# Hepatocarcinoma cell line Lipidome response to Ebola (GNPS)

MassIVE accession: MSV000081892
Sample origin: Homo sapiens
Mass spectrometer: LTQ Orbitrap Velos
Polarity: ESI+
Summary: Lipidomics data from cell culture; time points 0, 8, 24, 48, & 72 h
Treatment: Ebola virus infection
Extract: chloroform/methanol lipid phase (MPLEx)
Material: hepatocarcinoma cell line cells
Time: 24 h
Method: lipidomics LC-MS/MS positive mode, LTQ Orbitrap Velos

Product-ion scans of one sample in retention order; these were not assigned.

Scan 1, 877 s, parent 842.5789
(283.258 16%)
(335.097 22%)
(399.240 17%)
(463.337 23%)
(484.330 22%)
(485.401 66%)
(486.280 20%)
(502.364 22%)
(537.425 16%)
(556.186 22%)
(573.019 20%)
(642.362 18%)
(657.602 31%)
(662.538 38%)
(667.935 16%)
(702.596 100%)
(712.640 21%)
(730.819 18%)
(761.311 17%)
(768.648 21%)
(781.596 30%)
(782.630 34%)
(783.540 21%)
(784.554 45%)
(807.564 23%)
(820.743 20%)
(824.492 86%)
(825.287 26%)

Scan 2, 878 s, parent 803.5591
(203.207 7%)
(204.148 4%)
(219.166 100%)
(220.156 71%)
(221.156 18%)
(561.468 2%)
(562.370 3%)
(673.587 4%)
(699.214 4%)
(715.509 6%)
(716.533 3%)
(728.738 2%)
(729.657 5%)
(730.563 11%)
(743.548 3%)
(784.492 5%)
(785.571 21%)
(786.555 54%)
(787.297 17%)

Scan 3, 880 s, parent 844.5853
(222.044 20%)
(393.255 23%)
(439.279 17%)
(483.316 24%)
(502.404 44%)
(516.172 20%)
(520.564 24%)
(523.376 21%)
(525.372 18%)
(645.648 36%)
(654.576 19%)
(664.665 52%)
(714.671 38%)
(743.646 41%)
(756.990 19%)
(758.938 18%)
(770.663 31%)
(784.114 36%)
(784.862 32%)
(785.683 35%)
(786.560 29%)
(788.691 17%)
(800.499 25%)
(808.641 31%)
(809.833 22%)
(812.612 29%)
(826.453 100%)
(827.446 26%)

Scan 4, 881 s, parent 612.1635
(149.045 4%)
(207.034 8%)
(223.064 81%)
(225.044 22%)
(266.999 3%)
(279.197 2%)
(281.052 67%)
(285.010 10%)
(297.083 8%)
(299.062 59%)
(355.070 100%)
(442.440 2%)
(575.778 2%)

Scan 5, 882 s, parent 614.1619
(122.939 8%)
(123.041 10%)
(149.049 7%)
(160.966 9%)
(188.893 8%)
(217.962 9%)
(223.064 93%)
(224.065 21%)
(225.058 32%)
(281.051 52%)
(282.051 22%)
(283.049 37%)
(299.062 37%)
(300.060 19%)
(301.059 41%)
(348.039 9%)
(355.070 68%)
(356.070 39%)
(357.068 100%)
(585.293 8%)

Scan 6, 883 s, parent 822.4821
(184.023 3%)
(386.226 13%)
(432.440 3%)
(494.502 3%)
(518.393 7%)
(524.237 3%)
(549.525 6%)
(550.452 3%)
(551.653 3%)
(576.398 4%)
(577.622 3%)
(604.416 100%)
(622.496 3%)
(634.429 3%)
(637.659 5%)
(692.602 9%)
(702.631 5%)
(706.246 4%)
(735.694 4%)
(761.927 3%)
(762.650 10%)
(763.666 15%)
(764.652 3%)
(766.587 10%)
(790.575 3%)
(803.884 5%)
(804.700 16%)
(805.752 5%)

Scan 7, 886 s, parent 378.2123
(83.040 8%)
(85.062 14%)
(93.041 7%)
(95.100 12%)
(97.122 35%)
(99.057 39%)
(101.102 19%)
(109.060 8%)
(111.080 21%)
(113.101 28%)
(114.996 30%)
(123.086 29%)
(129.127 8%)
(137.153 11%)
(141.042 25%)
(142.018 8%)
(155.122 12%)
(157.070 22%)
(231.075 10%)
(248.135 36%)
(290.254 13%)
(305.277 8%)
(311.274 11%)
(319.255 9%)
(342.169 13%)
(343.061 13%)
(360.283 100%)
(361.218 47%)

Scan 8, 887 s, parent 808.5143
(241.117 7%)
(242.143 4%)
(370.195 43%)
(371.174 31%)
(372.168 4%)
(588.422 43%)
(589.382 100%)
(590.357 24%)
(623.616 5%)
(808.522 66%)

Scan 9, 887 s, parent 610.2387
(122.082 9%)
(123.041 11%)
(183.943 8%)
(221.085 28%)
(236.204 11%)
(281.049 14%)
(285.010 9%)
(299.062 11%)
(355.071 100%)
(480.063 9%)

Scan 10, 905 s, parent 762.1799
(623.127 3%)
(655.136 19%)
(702.576 2%)
(711.239 3%)
(727.157 17%)
(744.331 27%)
(745.243 100%)
(746.039 5%)

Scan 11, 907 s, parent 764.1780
(623.549 5%)
(656.109 3%)
(657.169 15%)
(699.202 4%)
(713.266 4%)
(729.210 23%)
(745.379 5%)
(746.645 42%)
(747.294 100%)

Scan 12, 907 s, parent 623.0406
(93.070 2%)
(95.085 3%)
(109.101 2%)
(147.066 6%)
(149.045 30%)
(167.056 3%)
(221.085 4%)
(272.208 2%)
(279.115 3%)
(280.120 2%)
(281.048 2%)
(400.985 9%)
(418.996 4%)
(433.157 2%)
(434.158 3%)
(454.129 3%)
(460.953 6%)
(509.183 3%)
(510.186 5%)
(534.971 100%)
(552.978 2%)

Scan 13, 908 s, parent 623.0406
(221.080 3%)
(271.262 3%)
(272.264 3%)
(279.005 3%)
(280.207 3%)
(313.301 4%)
(335.157 4%)
(336.245 4%)
(337.420 3%)
(349.296 2%)
(387.290 2%)
(401.027 10%)
(434.257 3%)
(461.009 8%)
(492.342 3%)
(493.384 4%)
(509.297 3%)
(510.347 9%)
(511.319 4%)
(535.016 100%)
(562.576 3%)
(563.537 4%)
(565.447 8%)
(566.344 27%)
(567.412 14%)
(604.520 6%)
(605.489 12%)
(606.494 3%)

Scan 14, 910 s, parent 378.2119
(97.094 58%)
(99.071 79%)
(101.032 35%)
(111.130 29%)
(113.059 33%)
(115.114 67%)
(121.156 9%)
(123.113 32%)
(131.157 11%)
(137.114 19%)
(141.118 38%)
(155.167 16%)
(157.142 68%)
(159.160 27%)
(171.065 12%)
(195.179 9%)
(202.913 12%)
(231.027 8%)
(248.212 60%)
(261.101 8%)
(290.305 11%)
(315.156 9%)
(332.398 20%)
(336.373 9%)
(342.091 9%)
(343.272 25%)
(360.360 100%)
(361.156 66%)

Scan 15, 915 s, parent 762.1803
(184.151 7%)
(355.194 4%)
(371.247 5%)
(445.361 3%)
(457.345 3%)
(489.141 6%)
(503.225 4%)
(505.184 10%)
(517.384 4%)
(575.600 6%)
(576.625 44%)
(577.609 10%)
(579.066 18%)
(623.169 4%)
(631.419 13%)
(632.522 6%)
(653.297 4%)
(655.219 14%)
(701.597 9%)
(702.566 18%)
(703.670 8%)
(711.195 9%)
(725.649 5%)
(727.193 100%)
(729.459 3%)
(743.741 17%)
(744.633 38%)
(745.275 98%)

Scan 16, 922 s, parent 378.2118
(85.071 17%)
(95.110 15%)
(97.105 57%)
(99.067 74%)
(101.127 28%)
(113.155 54%)
(115.099 63%)
(123.159 35%)
(125.151 12%)
(131.146 10%)
(141.057 33%)
(142.166 14%)
(155.087 16%)
(157.064 56%)
(169.138 11%)
(183.176 12%)
(220.264 12%)
(231.252 17%)
(248.211 46%)
(279.027 12%)
(290.139 10%)
(297.136 10%)
(318.272 35%)
(332.244 23%)
(343.205 16%)
(359.349 15%)
(360.343 100%)
(361.226 89%)

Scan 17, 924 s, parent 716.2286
(149.045 11%)
(163.061 3%)
(167.055 2%)
(207.033 3%)
(221.085 6%)
(223.064 14%)
(225.044 8%)
(237.080 66%)
(266.999 9%)
(281.052 23%)
(285.010 25%)
(297.082 4%)
(299.062 20%)
(311.099 3%)
(341.018 40%)
(355.071 100%)
(359.029 39%)
(371.102 6%)
(415.035 2%)
(429.090 16%)

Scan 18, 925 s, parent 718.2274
(149.045 25%)
(223.064 17%)
(225.046 11%)
(225.058 10%)
(237.080 94%)
(238.081 25%)
(239.076 27%)
(267.001 9%)
(281.052 22%)
(282.053 12%)
(283.048 16%)
(285.010 32%)
(286.010 14%)
(287.007 18%)
(299.062 28%)
(300.063 8%)
(301.059 15%)
(341.018 40%)
(342.018 19%)
(343.016 45%)
(355.071 88%)
(356.071 50%)
(357.068 100%)
(359.029 33%)
(360.029 20%)
(361.027 35%)
(430.088 7%)
(431.087 19%)

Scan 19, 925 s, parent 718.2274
(223.113 2%)
(281.052 3%)
(283.144 2%)
(297.155 4%)
(298.139 2%)
(299.109 4%)
(355.158 9%)
(356.062 6%)
(357.161 10%)
(371.114 12%)
(372.147 7%)
(373.123 14%)
(429.088 26%)
(430.130 23%)
(431.084 54%)
(445.119 15%)
(446.126 13%)
(447.148 34%)
(521.169 5%)
(653.149 17%)
(667.312 6%)
(668.594 22%)
(669.233 100%)
(683.227 53%)

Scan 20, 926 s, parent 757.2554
(110.021 4%)
(120.966 16%)
(184.074 2%)
(207.999 100%)
(209.002 3%)
(313.274 4%)
(549.489 19%)
(550.493 10%)
(571.471 12%)
(572.473 4%)

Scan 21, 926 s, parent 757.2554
(207.972 100%)
(367.253 2%)
(426.283 4%)
(427.408 2%)
(549.558 45%)
(550.612 21%)
(571.515 28%)
(572.484 12%)
(589.633 3%)
(615.149 2%)
(616.775 3%)
(627.417 5%)
(658.567 26%)
(659.654 14%)
(669.504 61%)
(670.514 25%)
(697.569 3%)
(738.684 4%)
(739.531 5%)
(748.376 2%)

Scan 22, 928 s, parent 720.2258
(299.194 5%)
(355.184 4%)
(356.099 5%)
(357.205 11%)
(358.187 3%)
(359.163 5%)
(371.145 3%)
(372.096 4%)
(373.094 12%)
(374.084 5%)
(375.149 5%)
(429.123 4%)
(430.083 7%)
(431.170 33%)
(432.113 21%)
(433.076 25%)
(445.117 3%)
(446.217 7%)
(447.149 22%)
(448.250 11%)
(449.201 18%)
(521.318 3%)
(523.194 5%)
(655.090 14%)
(669.513 7%)
(671.115 100%)
(683.885 5%)
(685.221 51%)

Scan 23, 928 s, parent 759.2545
(184.113 14%)
(208.050 67%)
(281.119 29%)
(417.449 17%)
(429.169 30%)
(437.294 13%)
(442.252 14%)
(503.213 40%)
(504.265 23%)
(552.454 14%)
(557.173 17%)
(559.225 13%)
(570.465 16%)
(573.535 77%)
(574.588 100%)
(617.495 20%)
(629.412 55%)
(660.727 46%)
(661.600 22%)
(671.532 42%)
(682.459 19%)
(683.589 16%)
(685.595 25%)
(699.557 36%)
(713.755 20%)
(724.883 28%)
(740.586 28%)
(741.559 42%)

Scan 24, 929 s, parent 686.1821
(98.090 18%)
(99.016 18%)
(120.112 17%)
(120.118 18%)
(123.042 27%)
(171.810 22%)
(184.074 42%)
(192.993 20%)
(220.161 17%)
(355.077 30%)
(357.062 25%)
(392.001 23%)
(405.715 20%)
(431.187 100%)
(432.191 34%)
(449.199 84%)
(670.668 22%)

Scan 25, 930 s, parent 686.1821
(237.108 11%)
(238.092 5%)
(239.023 6%)
(283.223 5%)
(311.219 4%)
(343.065 5%)
(353.353 5%)
(354.350 4%)
(356.135 6%)
(357.148 6%)
(380.943 5%)
(425.204 5%)
(429.113 24%)
(430.267 16%)
(431.225 55%)
(432.186 5%)
(441.303 5%)
(495.467 5%)
(556.323 6%)
(571.400 8%)
(612.604 5%)
(626.492 14%)
(627.680 9%)
(628.519 8%)
(651.565 7%)
(667.630 4%)
(669.057 100%)
(677.807 5%)

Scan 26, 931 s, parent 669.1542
(549.086 4%)
(563.120 26%)
(578.323 3%)
(579.162 33%)
(637.192 13%)
(651.217 100%)
(652.230 11%)

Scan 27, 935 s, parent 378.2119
(93.104 11%)
(95.079 18%)
(99.036 98%)
(111.044 31%)
(113.120 62%)
(115.047 70%)
(121.161 16%)
(123.124 23%)
(131.122 23%)
(139.182 10%)
(141.120 43%)
(142.138 17%)
(153.178 13%)
(155.149 16%)
(157.155 46%)
(171.144 19%)
(193.156 15%)
(227.281 13%)
(231.154 14%)
(248.267 60%)
(287.187 15%)
(295.161 13%)
(318.142 28%)
(320.347 18%)
(327.373 15%)
(343.277 29%)
(360.389 100%)
(361.232 95%)

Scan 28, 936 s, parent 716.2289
(147.066 3%)
(149.045 9%)
(163.062 3%)
(184.074 38%)
(221.085 6%)
(223.064 11%)
(225.043 7%)
(237.080 64%)
(267.000 10%)
(281.052 20%)
(285.010 27%)
(297.081 3%)
(299.062 17%)
(311.100 2%)
(341.018 38%)
(355.071 100%)
(359.029 33%)
(371.101 5%)
(429.090 14%)
(533.453 2%)

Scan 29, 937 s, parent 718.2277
(184.061 12%)
(223.119 5%)
(281.077 6%)
(297.131 4%)
(298.302 3%)
(299.136 3%)
(355.085 11%)
(356.181 3%)
(357.153 12%)
(371.019 14%)
(372.139 5%)
(373.077 15%)
(429.010 29%)
(430.141 20%)
(431.111 57%)
(445.195 18%)
(446.268 14%)
(447.202 33%)
(521.256 5%)
(629.495 3%)
(653.171 20%)
(658.565 8%)
(659.501 3%)
(667.591 7%)
(669.125 100%)
(683.239 55%)
(699.583 5%)
(700.683 10%)

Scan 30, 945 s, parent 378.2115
(99.041 96%)
(101.045 28%)
(111.130 36%)
(113.123 38%)
(115.068 65%)
(123.129 29%)
(129.109 11%)
(131.062 13%)
(139.060 12%)
(141.097 25%)
(142.131 13%)
(155.162 19%)
(157.168 38%)
(171.122 20%)
(191.244 9%)
(231.134 12%)
(232.145 10%)
(248.147 60%)
(251.257 12%)
(290.250 10%)
(314.324 10%)
(318.337 13%)
(320.282 12%)
(336.213 9%)
(343.288 24%)
(359.333 21%)
(360.291 100%)
(361.247 66%)

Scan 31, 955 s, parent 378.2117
(85.094 20%)
(97.132 46%)
(98.090 11%)
(99.040 77%)
(101.048 41%)
(109.048 22%)
(111.143 31%)
(113.105 52%)
(115.021 61%)
(123.158 21%)
(137.124 12%)
(141.115 41%)
(155.104 12%)
(157.089 52%)
(165.100 13%)
(191.054 13%)
(231.199 13%)
(248.227 53%)
(261.164 13%)
(287.236 14%)
(290.258 17%)
(295.211 11%)
(318.366 14%)
(342.253 11%)
(343.318 14%)
(359.291 24%)
(360.270 100%)
(361.168 91%)

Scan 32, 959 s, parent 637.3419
(281.173 3%)
(311.181 5%)
(319.059 3%)
(337.264 4%)
(353.243 5%)
(367.237 12%)
(375.160 40%)
(385.265 5%)
(417.227 4%)
(431.232 100%)
(449.178 4%)
(581.338 16%)

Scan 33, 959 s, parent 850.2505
(94.001 3%)
(149.045 14%)
(221.084 7%)
(223.064 15%)
(225.043 13%)
(254.820 2%)
(266.999 8%)
(271.734 3%)
(273.079 3%)
(280.892 2%)
(281.051 28%)
(285.010 29%)
(299.061 22%)
(341.018 33%)
(355.070 100%)
(359.029 30%)
(415.033 5%)
(429.090 10%)
(584.156 2%)

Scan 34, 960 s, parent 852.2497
(269.014 2%)
(281.037 8%)
(282.138 3%)
(283.101 4%)
(297.222 3%)
(340.966 3%)
(355.118 28%)
(356.096 17%)
(357.077 20%)
(371.183 10%)
(372.144 5%)
(373.136 7%)
(429.055 9%)
(430.186 5%)
(431.177 9%)
(445.148 7%)
(446.215 6%)
(447.245 11%)
(503.173 5%)
(504.177 6%)
(505.218 11%)
(521.232 4%)
(577.175 3%)
(579.220 7%)
(595.284 4%)
(814.875 3%)
(816.419 26%)
(817.323 100%)

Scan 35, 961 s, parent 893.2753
(266.043 12%)
(286.912 12%)
(403.334 11%)
(449.223 13%)
(557.404 10%)
(559.361 11%)
(579.347 16%)
(591.436 18%)
(599.324 16%)
(607.571 100%)
(615.557 11%)
(649.540 10%)
(707.581 16%)
(761.653 10%)
(762.591 12%)
(763.594 12%)
(789.573 11%)
(794.790 20%)
(795.773 11%)
(801.646 10%)
(805.494 24%)
(806.628 14%)
(808.676 10%)
(833.612 21%)
(834.756 14%)
(850.494 11%)
(874.611 14%)
(875.761 34%)

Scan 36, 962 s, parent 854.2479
(283.141 5%)
(298.951 3%)
(355.103 15%)
(356.226 12%)
(357.086 25%)
(358.162 9%)
(359.160 9%)
(371.175 6%)
(372.239 4%)
(373.186 8%)
(374.197 3%)
(375.192 3%)
(431.099 5%)
(432.226 4%)
(433.209 3%)
(446.021 4%)
(447.178 8%)
(448.203 7%)
(449.135 3%)
(505.178 7%)
(506.361 4%)
(507.148 5%)
(579.052 5%)
(581.241 4%)
(767.588 10%)
(803.167 5%)
(817.707 8%)
(819.234 100%)

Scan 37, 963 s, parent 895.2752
(283.035 22%)
(286.953 12%)
(430.266 10%)
(449.122 11%)
(507.435 9%)
(535.446 11%)
(537.506 8%)
(578.491 10%)
(590.365 10%)
(593.515 9%)
(608.587 18%)
(609.746 10%)
(612.269 13%)
(613.568 29%)
(619.598 11%)
(635.650 100%)
(656.351 13%)
(673.471 8%)
(689.490 8%)
(765.613 35%)
(795.615 8%)
(807.609 24%)
(808.616 14%)
(834.685 10%)
(835.695 16%)
(836.794 8%)
(849.833 8%)
(877.780 36%)

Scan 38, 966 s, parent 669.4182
(250.946 12%)
(267.174 19%)
(308.243 52%)
(309.265 29%)
(311.284 16%)
(339.302 16%)
(361.351 15%)
(362.377 19%)
(365.220 22%)
(367.269 18%)
(369.261 13%)
(409.286 17%)
(423.161 13%)
(425.376 33%)
(437.294 18%)
(481.272 18%)
(495.103 16%)
(537.319 20%)
(539.337 49%)
(571.555 21%)
(581.354 24%)
(593.425 19%)
(609.340 35%)
(611.476 87%)
(613.268 21%)
(633.576 13%)
(651.408 100%)
(652.380 32%)

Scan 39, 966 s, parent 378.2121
(85.118 16%)
(97.132 51%)
(99.111 77%)
(109.077 10%)
(111.072 27%)
(113.041 63%)
(115.073 48%)
(123.088 29%)
(124.965 15%)
(137.117 20%)
(141.002 26%)
(142.146 18%)
(153.166 16%)
(155.159 18%)
(157.100 36%)
(159.127 16%)
(188.172 10%)
(231.175 15%)
(248.145 59%)
(318.195 9%)
(327.153 9%)
(332.356 11%)
(334.242 10%)
(342.326 18%)
(343.132 19%)
(359.446 20%)
(360.289 100%)
(361.246 47%)

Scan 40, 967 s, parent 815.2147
(184.137 23%)
(325.182 19%)
(369.262 19%)
(381.152 25%)
(397.121 21%)
(457.231 27%)
(458.249 24%)
(497.316 39%)
(499.368 18%)
(511.240 19%)
(513.370 27%)
(557.212 20%)
(571.475 25%)
(627.438 30%)
(629.577 31%)
(630.804 22%)
(641.430 19%)
(685.504 69%)
(691.722 24%)
(699.674 18%)
(727.557 64%)
(728.616 19%)
(741.562 35%)
(754.618 28%)
(755.633 100%)
(796.776 75%)
(797.744 87%)
(798.741 20%)

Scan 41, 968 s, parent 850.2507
(102.926 6%)
(111.948 4%)
(149.045 18%)
(191.038 5%)
(221.085 8%)
(223.065 12%)
(225.044 11%)
(260.985 5%)
(267.001 8%)
(281.053 22%)
(285.009 35%)
(294.013 5%)
(299.062 21%)
(341.019 25%)
(355.071 100%)
(359.028 27%)
(417.374 4%)
(429.090 14%)
(548.210 4%)
(775.904 6%)
(845.287 5%)

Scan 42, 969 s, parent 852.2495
(281.089 5%)
(282.089 3%)
(283.020 3%)
(299.186 3%)
(343.060 2%)
(355.166 22%)
(356.180 10%)
(357.124 13%)
(371.098 8%)
(372.155 6%)
(373.151 9%)
(429.175 5%)
(430.185 4%)
(431.227 8%)
(445.212 10%)
(446.197 2%)
(447.205 5%)
(503.300 6%)
(504.148 3%)
(505.207 9%)
(521.263 4%)
(577.282 2%)
(578.278 3%)
(579.106 9%)
(595.244 2%)
(801.080 3%)
(815.621 4%)
(817.181 100%)

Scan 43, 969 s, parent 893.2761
(217.128 47%)
(266.089 100%)
(324.231 29%)
(407.353 51%)
(513.380 28%)
(535.543 42%)
(540.997 29%)
(576.628 45%)
(620.644 45%)
(631.337 65%)
(647.622 31%)
(675.668 31%)
(697.609 56%)
(698.497 29%)
(703.078 29%)
(734.495 31%)
(763.880 39%)
(777.401 29%)
(791.476 52%)
(805.011 37%)
(805.623 44%)
(806.644 46%)
(822.884 36%)
(830.419 37%)
(835.575 38%)
(848.870 30%)
(860.194 29%)
(865.924 70%)

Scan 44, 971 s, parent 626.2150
(203.222 2%)
(221.125 4%)
(239.061 2%)
(269.278 3%)
(281.137 18%)
(296.989 18%)
(298.963 5%)
(313.138 13%)
(337.321 2%)
(339.274 34%)
(340.310 6%)
(341.343 20%)
(342.356 5%)
(369.139 3%)
(429.100 14%)
(445.105 39%)
(519.099 100%)
(607.404 3%)
(608.567 8%)
(609.356 11%)

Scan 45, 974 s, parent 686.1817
(149.045 4%)
(207.033 4%)
(223.064 48%)
(225.044 15%)
(267.000 7%)
(281.052 38%)
(285.010 19%)
(297.083 5%)
(299.062 34%)
(341.019 13%)
(355.071 100%)
(359.029 12%)
(371.102 5%)
(429.089 16%)

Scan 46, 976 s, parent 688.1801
(149.045 6%)
(184.074 23%)
(207.032 6%)
(223.064 69%)
(224.064 17%)
(225.054 27%)
(227.040 7%)
(267.000 8%)
(268.996 5%)
(281.051 46%)
(282.052 19%)
(283.049 25%)
(285.010 23%)
(286.010 12%)
(287.008 13%)
(299.062 35%)
(300.062 17%)
(301.059 23%)
(341.017 10%)
(342.018 5%)
(343.016 11%)
(355.071 88%)
(356.071 50%)
(357.068 100%)
(359.029 8%)
(361.028 10%)
(429.089 10%)
(431.087 20%)

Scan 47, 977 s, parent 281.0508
(109.112 5%)
(123.088 17%)
(135.164 2%)
(137.183 6%)
(151.122 2%)
(153.132 4%)
(168.988 2%)
(171.090 2%)
(179.216 3%)
(181.207 9%)
(183.146 6%)
(193.165 9%)
(203.251 4%)
(205.128 7%)
(206.043 4%)
(207.180 8%)
(209.201 6%)
(217.158 5%)
(221.121 15%)
(223.102 12%)
(235.150 29%)
(239.089 5%)
(245.115 23%)
(246.030 3%)
(253.227 3%)
(262.289 7%)
(263.121 100%)

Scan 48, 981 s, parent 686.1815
(149.045 3%)
(207.033 4%)
(223.064 54%)
(225.043 18%)
(266.999 7%)
(281.051 45%)
(285.010 19%)
(297.083 6%)
(299.062 39%)
(341.018 12%)
(355.070 100%)
(359.029 10%)
(371.101 4%)
(429.089 17%)

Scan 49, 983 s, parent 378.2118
(95.100 16%)
(97.108 35%)
(99.030 67%)
(101.041 27%)
(109.092 10%)
(111.149 28%)
(113.015 28%)
(115.054 55%)
(123.133 40%)
(124.165 8%)
(131.106 8%)
(141.116 31%)
(142.179 12%)
(155.149 12%)
(157.096 46%)
(171.164 11%)
(231.217 16%)
(248.187 22%)
(261.160 8%)
(278.342 10%)
(318.177 20%)
(320.251 10%)
(342.344 19%)
(343.339 24%)
(350.315 10%)
(359.445 29%)
(360.300 100%)
(361.188 51%)

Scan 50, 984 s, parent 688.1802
(184.073 5%)
(207.032 7%)
(223.064 83%)
(224.064 16%)
(225.052 30%)
(227.039 9%)
(266.999 7%)
(281.051 56%)
(282.052 21%)
(283.048 33%)
(285.010 20%)
(286.010 10%)
(287.007 11%)
(297.082 6%)
(299.062 42%)
(300.062 18%)
(301.059 30%)
(341.017 10%)
(343.016 10%)
(355.070 84%)
(356.071 47%)
(357.068 100%)
(359.028 10%)
(360.033 5%)
(361.026 11%)
(429.089 9%)
(430.094 7%)
(431.087 25%)

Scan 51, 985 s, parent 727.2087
(146.982 100%)
(184.074 14%)
(211.206 2%)
(237.222 2%)
(413.207 3%)
(439.223 4%)
(521.457 39%)
(522.461 13%)
(543.439 54%)
(544.442 17%)
(667.431 18%)
(668.433 6%)
